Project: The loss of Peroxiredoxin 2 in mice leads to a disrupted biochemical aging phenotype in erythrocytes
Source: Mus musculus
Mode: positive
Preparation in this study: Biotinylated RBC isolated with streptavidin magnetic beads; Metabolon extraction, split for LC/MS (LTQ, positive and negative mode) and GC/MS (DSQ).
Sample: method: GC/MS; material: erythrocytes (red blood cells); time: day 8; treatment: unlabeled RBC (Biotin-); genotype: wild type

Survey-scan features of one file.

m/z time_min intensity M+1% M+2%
52.0 3.17 2.9e5 - -
79.0 3.17 2.7e5 - -
137.0 3.17 2.7e5 - -
115.0 3.17 2.6e5 - -
139.0 3.17 2.3e5 - -
182.1 3.17 2.3e5 - -
145.2 3.17 2.3e5 - -
94.9 3.17 1.8e5 - -
66.8 3.17 1.6e5 - -
144.3 3.17 1.4e5 - -
150.0 3.17 1.4e5 - -
60.1 3.17 1.1e5 - -
53.1 3.17 9.3e4 - -
130.0 3.17 8.7e4 - -
93.9 3.17 8.1e4 - -
136.4 3.17 8.0e4 - -
122.8 3.17 7.6e4 - -
129.1 3.17 7.3e4 - -
141.2 3.17 7.3e4 - -
62.2 3.17 5.9e4 - -
65.1 3.17 2.6e5 - -
98.1 3.17 1.2e5 - -
143.0 3.17 1.1e5 - -
54.1 3.17 8.9e4 - -
105.1 3.17 8.0e4 - -
118.0 3.17 8.0e4 - -
135.9 3.17 6.3e4 - -
122.0 3.17 6.3e4 - -
170.5 3.18 8.7e4 - -
116.1 3.19 2.8e5 - -
142.9 3.20 6.5e4 - -
87.2 3.22 8.8e4 - -
146.5 3.23 1.9e5 - -
176.2 3.23 6.2e4 - -
61.2 3.23 6.1e4 - -
190.3 3.23 1.7e5 - -
187.2 3.24 1.2e5 - -
280.8 3.25 2.0e5 - -
96.0 3.25 1.4e5 - -
186.5 3.25 6.9e4 - -
